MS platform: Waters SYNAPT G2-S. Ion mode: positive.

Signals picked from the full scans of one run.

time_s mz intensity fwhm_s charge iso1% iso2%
31 199.168 1.7e2 4 - - -
31 219.922 1.6e2 30 - - -
31 331.824 7.4e1 11 - - -
32 143.953 1.6e2 5 - - -
32 191.922 1.5e2 4 - - -
32 110.003 6.2e1 7 - - -
33 145.027 1.6e2 4 - - -
33 152.048 1.3e2 14 - - -
33 309.918 1.2e2 20 - - -
33 296.887 1.2e2 7 - - -
34 145.922 2.6e2 17 - - -
34 165.903 9.8e1 8 - - -
34 312.825 8.0e1 15 - - -
34 103.950 7.5e1 9 - - -
34 114.965 2.6e2 8 - - -
34 273.874 1.7e2 7 - - -
34 295.820 1.6e2 4 - - -
34 429.215 1.5e2 18 - - -
34 408.769 1.2e2 13 - - -
34 159.959 7.6e1 14 - - -
35 258.874 4.0e2 6 - - -
35 134.935 2.2e2 28 - - -
35 154.959 1.3e2 19 - - -
35 250.888 1.0e2 10 - - -
35 131.997 6.8e1 9 - - -
36 181.975 1.4e2 17 - - -
36 152.895 1.0e2 9 - - -
37 99.964 2.8e2 7 - - -
37 124.950 2.3e2 9 - - -
37 279.847 2.1e2 7 - - -
37 281.085 1.0e2 11 - - -
38 262.842 2.2e2 23 - - -
38 199.170 1.6e2 7 - - -
38 161.003 1.5e2 9 - - -
38 98.979 1.5e2 24 - - -
38 291.848 1.2e2 14 - - -
38 242.868 1.1e2 12 - - -
40 140.953 1.9e2 14 - - -
40 152.051 1.7e2 7 - - -
40 135.984 1.5e2 11 - - -
41 114.959 3.2e2 15 - - -
41 142.953 2.2e2 35 - - -
41 301.058 1.8e2 15 - - -
42 78.981 2.0e2 13 - - -
42 149.015 2.0e2 13 - - -
42 120.005 1.6e2 24 - - -
42 112.961 1.4e2 25 - - -
42 186.915 1.4e2 8 - - -
42 169.896 1.2e2 9 - - -
42 260.870 9.9e1 12 - - -
43 138.964 2.6e2 16 - - -
43 197.117 2.3e2 7 - - -
43 156.036 1.5e2 7 - - -
44 158.966 1.7e2 7 - - -
44 117.954 1.3e2 10 - - -
44 270.871 1.2e2 7 - - -
44 173.922 1.1e2 13 - - -
44 136.054 2.1e2 7 - - -
44 269.901 1.7e2 8 - - -
44 114.977 1.2e2 28 - - -
44 201.854 6.9e1 17 - - -
45 192.929 2.5e2 7 - - -
45 189.934 1.1e2 5 - - -
45 202.885 1.0e2 4 - - -
45 93.970 7.4e1 4 - - -
46 307.841 2.3e2 15 - - -
46 218.853 1.8e2 23 - - -
46 71.926 1.5e2 9 - - -
46 159.962 8.0e1 8 - - -
46 90.899 7.1e1 8 - - -
46 195.922 7.1e1 13 - - -
46 133.058 6.1e1 13 - - -
47 181.915 1.6e2 20 - - -
47 184.914 1.2e2 11 - - -
47 168.946 1.0e2 8 - - -
48 118.081 2.2e2 16 - - -
48 60.983 1.3e2 7 - - -
48 179.979 1.1e2 6 - - -
48 187.912 1.0e2 8 - - -
49 131.923 3.1e2 11 - - -
49 258.874 2.9e2 10 - - -
49 155.964 1.5e2 9 - - -
49 189.926 1.4e2 11 - - -
49 219.044 1.0e2 15 - - -
50 194.106 2.6e2 10 - - -
50 219.924 2.0e2 15 - - -
50 157.994 1.5e2 11 - - -
52 95.968 3.1e2 11 - - -
52 295.821 2.5e2 5 - - -
52 113.934 1.6e2 21 - - -
52 121.966 1.3e2 23 - - -
52 131.075 9.2e1 8 - - -
53 158.954 3.7e2 10 - - -
53 156.034 3.0e2 25 - - -
53 100.926 2.3e2 7 - - -
53 138.944 1.5e2 14 - - -
53 80.941 1.5e2 7 - - -
53 186.917 1.4e2 4 - - -
54 210.922 1.4e2 19 - - -
54 186.889 1.2e2 16 - - -
54 187.914 1.2e2 9 - - -
54 260.871 6.3e1 7 - - -
55 213.878 3.6e2 7 - - -
55 181.975 1.2e2 4 - - -
55 363.767 9.4e1 8 - - -
55 171.140 2.3e2 7 - - -
55 201.875 2.3e2 7 - - -
55 154.959 1.5e2 6 - - -
55 173.070 1.3e2 7 - - -
55 161.003 1.2e2 16 - - -
55 172.853 1.2e2 6 - - -
55 149.898 1.1e2 5 - - -
55 131.960 7.1e1 5 - - -
55 105.957 5.7e1 7 - - -
56 110.003 4.6e2 7 - - -
56 258.871 4.3e2 11 - - -
56 98.967 3.5e2 7 - - -
56 82.010 2.4e2 5 - - -
56 247.882 2.0e2 6 - - -
56 169.897 1.7e2 11 - - -
56 193.898 1.3e2 7 - - -
58 136.924 5.1e2 7 - - -
58 114.961 2.9e2 10 - - -
58 111.086 1.7e2 11 - - -
58 109.963 1.6e2 6 - - -
58 185.883 1.4e2 7 - - -
58 157.954 1.0e2 10 - - -
58 150.906 9.8e1 5 - - -
58 214.905 4.8e2 10 - - -
58 167.909 4.4e2 13 - - -
58 100.927 2.7e2 9 - - -
58 134.935 1.9e2 12 - - -
58 202.884 1.7e2 7 - - -
58 118.081 1.5e2 7 - - -
58 192.930 1.1e2 11 - - -
59 183.103 2.5e2 12 - - -
59 136.914 2.2e2 4 - - -
59 199.168 1.4e2 6 - - -
59 186.910 1.2e2 12 - - -
59 161.088 1.2e2 5 - - -
60 230.877 4.9e2 23 - - -
60 285.858 1.0e2 13 - - -
60 156.881 9.7e1 12 - - -
61 187.117 1.6e2 10 - - -
61 68.978 1.6e2 12 - - -
61 111.004 1.2e2 6 - - -
61 88.977 1.1e2 8 - - -
62 240.986 4.3e2 5 - - -
62 163.048 3.5e2 5 - - -
62 179.021 2.7e2 5 - - -
62 256.959 2.7e2 6 - - -
62 90.972 1.5e2 6 - - -
62 182.951 3.5e2 6 - - -
62 204.949 3.1e2 9 - - -
62 272.931 1.8e2 10 - - -
62 301.057 1.7e2 9 - - -
64 125.979 2.9e2 9 - - -
65 208.926 2.7e2 3 - - -
65 177.147 1.5e2 8 - - -
66 285.085 5.1e2 10 - - -
66 213.154 2.5e2 8 - - -
66 201.877 2.3e2 12 - - -
66 188.977 1.8e2 5 - - -
66 217.848 1.8e2 13 - - -
66 397.270 1.7e2 8 - - -
66 269.857 1.5e2 7 - - -
68 156.112 2.7e2 5 - - -
68 157.096 2.6e2 4 - - -
68 115.958 1.9e2 69 - - -
68 186.947 1.9e2 4 - - -
68 136.054 2.7e2 7 - - -
68 114.977 1.4e2 8 - - -
69 241.868 2.6e2 9 - - -
69 181.976 2.0e2 18 - - -
69 163.914 1.2e2 6 - - -
69 140.968 9.8e1 7 - - -
70 175.910 2.3e2 4 - - -
70 185.914 2.1e2 20 - - -
70 130.002 1.9e2 12 - - -
70 92.961 1.5e2 14 - - -
70 187.914 1.5e2 11 - - -
70 196.902 1.4e2 13 - - -
70 143.951 1.9e2 11 - - -
70 429.217 1.5e2 15 - - -
70 165.903 1.4e2 22 - - -
70 101.959 1.4e2 12 - - -
70 144.975 1.3e2 5 - - -
71 95.969 3.3e2 5 - - -
71 103.950 1.7e2 7 - - -
71 307.840 1.0e2 4 - - -
71 177.117 6.9e1 5 - - -
72 134.935 2.2e2 22 - - -
72 115.973 1.1e2 10 - - -
73 223.894 3.2e2 17 - - -
73 120.006 2.2e2 4 - - -
73 328.861 2.1e2 8 - - -
73 263.887 1.3e2 3 - - -
74 138.943 2.2e2 9 - - -
74 116.970 1.8e2 17 - - -
74 141.929 1.7e2 9 - - -
74 209.968 1.4e2 12 - - -
74 192.922 1.2e2 12 - - -
74 109.964 1.2e2 9 - - -
74 270.890 1.1e2 9 - - -
74 78.981 1.4e2 7 - - -
74 191.906 1.3e2 6 - - -
74 279.850 1.1e2 13 - - -
74 157.953 1.0e2 8 - - -
75 247.877 1.7e2 8 - - -
75 178.900 1.2e2 9 - - -
75 121.965 1.1e2 12 - - -
75 114.956 9.6e1 6 - - -
75 373.794 9.6e1 13 - - -
77 236.925 3.7e2 6 - - -
77 245.882 1.0e2 5 - - -
78 219.921 1.9e2 17 - - -
78 309.920 1.9e2 8 - - -
78 187.115 1.7e2 11 - - -
78 191.922 1.5e2 11 - - -
79 218.916 3.9e2 25 - - -
79 139.957 1.6e2 10 - - -
79 262.841 1.1e2 12 - - -
80 113.934 1.1e2 12 - - -
80 179.097 1.0e2 8 - - -
80 243.873 9.5e1 11 - - -
80 170.087 7.5e1 5 - - -
81 100.952 4.3e2 5 - - -
81 268.896 3.8e2 14 - - -
81 141.927 1.4e2 21 - - -
81 229.847 7.4e1 10 - - -
82 118.081 1.5e2 9 - - -
82 168.945 1.5e2 19 - - -
82 125.979 1.4e2 15 - - -
82 218.855 1.3e2 7 - - -
82 56.940 7.9e1 9 - - -
82 110.955 1.8e2 12 - - -
82 194.943 1.8e2 10 - - -
82 262.846 1.7e2 14 - - -
82 318.776 9.2e1 4 - - -
83 197.118 1.6e2 5 - - -
83 149.898 1.3e2 26 - - -
83 202.882 8.9e1 11 - - -
83 154.959 8.0e1 7 - - -
84 194.107 3.2e2 14 - - -
84 150.907 3.2e2 5 - - -
84 168.947 1.3e2 7 - - -
84 192.919 9.5e1 22 - - -
85 182.952 4.5e2 4 - - -
85 166.949 2.7e2 9 - - -
85 201.855 1.8e2 6 - - -
85 201.874 1.6e2 14 - - -
85 219.045 1.3e2 7 - - -
86 179.981 1.8e2 20 - - -
86 140.989 1.1e2 13 - - -
86 197.884 1.1e2 10 - - -
87 114.962 3.1e2 3 - - -
87 145.028 1.2e2 7 - - -
87 144.973 8.9e1 5 - - -
88 138.957 2.4e2 12 - - -
88 219.926 2.1e2 18 - - -
88 80.941 1.0e2 7 - - -
90 183.102 2.9e2 5 - - -
90 161.088 1.8e2 7 - - -
90 429.216 1.5e2 7 - - -
90 140.061 1.1e2 11 - - -
91 234.851 1.8e2 16 - - -
91 159.959 1.2e2 8 - - -
91 177.118 1.2e2 13 - - -
91 244.851 8.5e1 8 - - -
91 131.995 5.7e1 7 - - -
92 246.848 3.9e2 34 - - -
92 170.087 2.3e2 4 - - -
92 193.896 1.9e2 13 - - -
92 245.878 9.3e1 13 - - -
93 99.964 2.4e2 29 - - -
93 161.003 2.3e2 38 - - -
93 193.906 1.4e2 8 - - -
93 112.961 1.3e2 10 - - -
93 138.944 2.9e2 6 - - -
93 142.955 2.5e2 4 - - -
93 114.955 1.9e2 6 - - -
93 103.950 1.5e2 15 - - -
93 263.847 1.3e2 4 - - -
94 136.924 5.1e2 9 - - -
94 94.960 2.1e2 11 - - -
94 71.926 8.5e1 13 - - -
95 184.874 2.6e2 4 - - -
95 114.966 1.6e2 21 - - -
95 219.886 1.4e2 15 - - -
95 187.115 1.0e2 11 - - -
96 101.958 2.6e2 11 - - -
96 268.897 2.3e2 6 - - -
96 217.847 2.0e2 18 - - -
97 104.003 4.7e2 4 - - -
97 149.016 2.2e2 16 - - -
97 301.063 2.1e2 8 - - -
97 178.899 1.9e2 5 - - -
97 120.005 1.4e2 5 - - -
97 202.884 1.3e2 14 - - -
97 267.936 7.2e1 10 - - -
98 168.945 2.5e2 6 - - -
98 100.952 2.3e2 7 - - -
98 121.965 1.1e2 16 - - -
100 258.872 3.6e2 9 - - -
100 175.910 2.0e2 10 - - -
100 185.914 1.9e2 15 - - -
100 295.819 1.7e2 11 - - -
100 98.980 1.5e2 5 - - -
100 156.033 3.1e2 11 - - -
100 171.140 2.5e2 6 - - -
100 134.935 1.9e2 4 - - -
100 143.951 1.4e2 13 - - -
100 116.923 1.3e2 5 - - -
100 90.971 1.2e2 6 - - -
100 413.237 1.1e2 5 - - -
100 256.879 7.8e1 10 - - -
102 214.906 3.4e2 5 - - -
102 130.002 2.3e2 17 - - -
102 213.909 6.5e1 10 - - -
103 137.957 2.7e2 10 - - -
103 187.914 1.8e2 9 - - -
103 413.244 1.5e2 7 - - -
103 110.955 1.2e2 11 - - -
104 111.964 2.1e2 7 - - -
104 258.875 1.8e2 8 - - -
104 184.876 1.8e2 8 - - -
104 199.169 1.3e2 8 - - -
104 136.914 1.1e2 9 - - -
104 133.921 9.7e1 7 - - -
104 173.919 7.9e1 7 - - -
105 218.915 2.7e2 9 - - -
105 152.048 2.1e2 4 - - -
105 247.879 1.6e2 20 - - -
105 118.079 1.4e2 16 - - -
105 201.853 1.1e2 6 - - -
105 167.912 8.2e1 7 - - -
105 170.087 6.8e1 5 - - -
105 260.923 1.6e2 4 - - -
105 347.796 1.5e2 21 - - -
105 192.930 1.4e2 6 - - -
106 102.008 3.2e2 9 - - -
106 191.924 2.2e2 6 - - -
106 218.854 1.4e2 11 - - -
106 276.884 1.0e2 6 - - -
106 177.948 1.6e2 6 - - -
106 328.860 1.5e2 9 - - -
106 109.963 1.2e2 8 - - -
106 278.817 1.1e2 4 - - -
106 185.879 9.4e1 9 - - -
107 155.965 1.9e2 8 - - -
108 167.907 3.2e2 19 - - -
108 156.882 1.1e2 22 - - -
109 131.923 3.6e2 8 - - -
109 120.005 2.4e2 5 - - -
109 217.847 2.3e2 8 - - -
109 124.950 1.7e2 21 - - -
110 166.950 3.1e2 9 - - -
110 154.981 1.4e2 7 - - -
110 56.940 1.3e2 14 - - -
110 301.054 9.6e1 13 - - -
111 182.953 2.8e2 6 - - -
111 151.913 1.6e2 7 - - -
111 181.916 1.1e2 7 - - -
111 429.214 8.9e1 7 - - -
112 100.927 3.0e2 12 - - -
112 236.926 2.9e2 11 - - -
112 156.034 2.1e2 9 - - -
112 279.845 1.6e2 10 - - -
112 189.926 1.2e2 5 - - -
114 116.970 3.0e2 7 - - -
114 125.980 2.2e2 8 - - -
114 194.943 1.6e2 14 - - -
114 175.909 1.4e2 7 - - -
114 154.958 8.7e1 7 - - -
115 196.902 1.6e2 6 - - -
115 133.920 1.5e2 8 - - -
115 158.966 1.4e2 12 - - -
116 114.960 2.5e2 11 - - -
116 150.907 1.9e2 6 - - -
116 121.965 1.6e2 16 - - -
116 262.847 1.6e2 9 - - -
116 219.886 1.3e2 14 - - -
116 229.846 9.9e1 16 - - -
116 194.108 3.0e2 6 - - -
116 236.925 2.6e2 22 - - -
116 145.922 2.2e2 10 - - -
116 197.118 1.6e2 14 - - -
116 323.815 9.6e1 9 - - -
116 200.846 7.7e1 15 - - -
116 112.046 6.5e1 14 - - -
118 138.964 2.8e2 7 - - -
118 70.938 1.8e2 12 - - -
118 114.964 1.6e2 7 - - -
118 275.872 1.3e2 11 - - -
118 169.898 9.9e1 5 - - -
118 135.986 9.0e1 13 - - -
118 341.823 8.7e1 7 - - -
119 201.876 2.0e2 21 - - -
119 161.086 1.4e2 13 - - -
119 97.956 7.9e1 6 - - -
